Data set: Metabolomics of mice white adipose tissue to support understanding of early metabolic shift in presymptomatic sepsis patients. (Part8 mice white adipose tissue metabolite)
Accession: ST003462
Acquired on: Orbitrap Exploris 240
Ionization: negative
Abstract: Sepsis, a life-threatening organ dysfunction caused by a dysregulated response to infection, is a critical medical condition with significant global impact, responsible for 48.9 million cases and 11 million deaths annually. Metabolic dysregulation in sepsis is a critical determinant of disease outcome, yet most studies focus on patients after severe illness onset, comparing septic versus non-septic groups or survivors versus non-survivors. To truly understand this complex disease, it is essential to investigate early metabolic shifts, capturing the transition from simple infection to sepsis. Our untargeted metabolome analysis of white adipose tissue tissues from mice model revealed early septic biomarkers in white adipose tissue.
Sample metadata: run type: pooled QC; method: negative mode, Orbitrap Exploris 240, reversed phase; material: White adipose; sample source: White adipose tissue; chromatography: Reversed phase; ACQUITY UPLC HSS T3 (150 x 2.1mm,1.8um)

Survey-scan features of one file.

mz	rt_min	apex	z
223.951	10.47	3.4e4	-
319.889	10.47	3.4e4	-
256.921	10.47	3.3e4	-
102.933	10.48	7.5e4	-
748.724	10.48	4.4e4	-
556.720	10.49	3.9e4	-
191.946	10.49	3.5e4	-
464.163	10.49	3.2e4	-
318.891	10.49	3.1e4	-
251.938	10.50	4.3e4	-
535.807	10.50	3.5e4	-
406.862	10.50	3.4e4	-
407.879	10.50	3.1e4	-
223.901	10.51	1.1e5	-
518.831	10.51	3.5e4	-
212.911	10.52	8.7e4	-
200.859	10.52	7.3e4	-
83.931	10.52	6.2e4	-
174.926	10.52	5.3e4	-
127.942	10.52	4.8e4	-
147.947	10.52	4.5e4	-
327.906	10.52	3.9e4	-
309.857	10.52	3.7e4	-
173.876	10.52	3.5e4	-
146.884	10.52	3.3e4	-
414.851	10.52	3.3e4	-
251.915	10.52	3.1e4	-
426.829	10.54	4.8e4	-
690.750	10.54	4.1e4	-
594.838	10.54	3.6e4	-
306.908	10.54	3.6e4	-
611.717	10.54	3.2e4	-
417.848	10.54	3.1e4	-
511.827	10.55	5.5e4	-
271.874	10.55	3.5e4	-
189.940	10.56	4.2e4	-
515.823	10.56	4.1e4	-
348.839	10.56	3.3e4	-
89.941	10.56	3.2e4	-
102.934	10.57	6.0e4	-
541.824	10.57	3.9e4	-
478.777	10.58	5.1e4	-
223.951	10.58	3.5e4	-
495.791	10.58	3.3e4	-
294.869	10.59	5.0e4	-
320.834	10.59	3.4e4	-
241.914	10.60	4.8e4	-
357.922	10.60	3.8e4	-
285.853	10.60	3.7e4	-
469.284	10.61	1.7e5	1
530.792	10.61	4.8e4	-
325.907	10.61	3.8e4	-
186.934	10.61	3.5e4	-
170.833	10.61	3.0e4	-
219.951	10.62	1.0e5	-
112.988	10.62	4.2e4	-
174.951	10.62	3.4e4	-
204.974	10.62	3.4e4	-
159.887	10.62	3.3e4	-
305.910	10.62	3.3e4	-
477.779	10.62	3.0e4	-
216.870	10.63	3.4e4	-
102.934	10.65	7.2e4	-
518.831	10.65	4.1e4	-
333.864	10.65	3.3e4	-
436.132	10.66	5.8e4	-
426.103	10.66	5.1e4	-
147.939	10.66	4.2e4	-
498.785	10.66	3.9e4	-
330.899	10.66	3.3e4	-
159.008	10.66	3.1e4	-
468.817	10.67	3.7e4	-
302.874	10.67	3.4e4	-
517.779	10.67	3.3e4	-
363.882	10.68	3.9e4	-
124.891	10.68	3.7e4	-
123.911	10.68	3.5e4	-
179.903	10.68	3.1e4	-
464.803	10.69	4.9e4	-
744.784	10.69	3.5e4	-
318.872	10.69	3.4e4	-
384.874	10.69	3.4e4	-
221.842	10.70	3.2e4	-
538.801	10.71	4.2e4	-
513.311	10.72	1.1e5	1
392.894	10.72	3.5e4	-
187.097	10.72	3.3e4	-
515.823	10.73	3.7e4	-
319.890	10.73	3.3e4	-
271.874	10.74	3.8e4	-
446.832	10.74	3.7e4	-
223.901	10.77	1.0e5	-
187.873	10.77	3.7e4	-
174.926	10.77	3.6e4	-
398.887	10.77	3.5e4	-
102.934	10.78	6.3e4	-
117.000	10.78	3.2e4	-
678.797	10.79	3.5e4	-
266.897	10.79	3.3e4	-
403.849	10.79	3.0e4	-
223.901	10.80	1.1e5	-
209.919	10.81	4.8e4	-
321.210	10.82	7.5e4	-
728.812	10.82	3.2e4	-
417.849	10.82	3.1e4	-
468.817	10.83	3.2e4	-
557.812	10.83	3.1e4	-
557.337	10.84	6.6e4	-
372.901	10.84	3.8e4	-
357.922	10.84	3.6e4	-
147.939	10.84	3.5e4	-
219.951	10.85	8.7e4	-
204.974	10.85	4.3e4	-
256.921	10.85	4.2e4	-
182.902	10.85	3.9e4	-
384.874	10.85	3.4e4	-
690.749	10.85	3.4e4	-
302.874	10.85	3.3e4	-
203.074	10.86	3.1e4	-
333.864	10.88	3.1e4	-
102.933	10.89	6.4e4	-
380.922	10.89	4.5e4	-
342.854	10.89	3.9e4	-
146.884	10.89	3.6e4	-
556.720	10.89	3.4e4	-
224.909	10.91	4.3e4	-
292.883	10.91	3.6e4	-
520.911	10.91	3.5e4	-
204.897	10.91	3.3e4	-
174.865	10.91	3.2e4	-
330.826	10.91	3.1e4	-
314.848	10.91	3.0e4	-
221.842	10.91	3.0e4	-
219.950	10.92	8.2e4	-
212.921	10.92	5.1e4	-
346.863	10.93	3.9e4	-
132.923	10.93	3.2e4	-
241.914	10.93	3.1e4	-
218.952	10.94	3.2e4	-
117.000	10.95	3.4e4	-
193.997	10.95	3.2e4	-
126.905	10.95	3.1e4	-
601.363	10.96	3.7e4	-
271.874	10.96	3.7e4	-
191.946	10.96	3.3e4	-
363.883	10.97	3.2e4	-
318.872	10.97	3.1e4	-
608.735	10.99	3.6e4	-
127.942	10.99	3.3e4	-
728.811	11.00	3.4e4	-
348.839	11.00	3.3e4	-
157.863	11.00	3.1e4	-
511.828	11.01	5.0e4	-
616.768	11.01	4.9e4	-
426.829	11.01	4.3e4	-
189.940	11.01	3.1e4	-
223.951	11.01	3.0e4	-
200.859	11.02	6.9e4	-
175.961	11.02	5.9e4	-
384.874	11.02	4.4e4	-
261.889	11.02	3.8e4	-
507.876	11.02	3.7e4	-
187.098	11.02	3.7e4	-
141.936	11.02	3.3e4	-
690.750	11.02	3.0e4	-
212.921	11.03	5.3e4	-
197.902	11.03	5.1e4	-
288.936	11.03	4.7e4	-
165.844	11.03	4.6e4	-
480.811	11.03	4.6e4	-
214.880	11.03	3.5e4	-
89.941	11.03	3.2e4	-
271.228	11.04	4.2e4	-
678.797	11.04	3.1e4	-
566.347	11.07	9.3e4	1
209.919	11.07	4.4e4	-
256.921	11.07	3.1e4	-
219.951	11.08	8.1e4	-
722.793	11.08	3.4e4	-
260.902	11.08	3.4e4	-
328.891	11.08	3.1e4	-
218.868	11.08	3.0e4	-
102.934	11.10	6.6e4	-
624.754	11.10	4.2e4	-
186.934	11.10	3.9e4	-
124.891	11.10	3.9e4	-
344.864	11.10	3.4e4	-
319.890	11.10	3.1e4	-
102.957	11.11	3.0e4	-
793.690	11.12	3.6e4	-
403.849	11.12	3.5e4	-
223.901	11.13	1.1e5	-
541.824	11.13	3.7e4	-
191.946	11.13	3.0e4	-
216.870	11.14	3.5e4	-
417.850	11.15	3.5e4	-
468.816	11.16	4.2e4	-
102.934	11.18	7.5e4	-
507.876	11.18	3.9e4	-
251.938	11.18	3.8e4	-
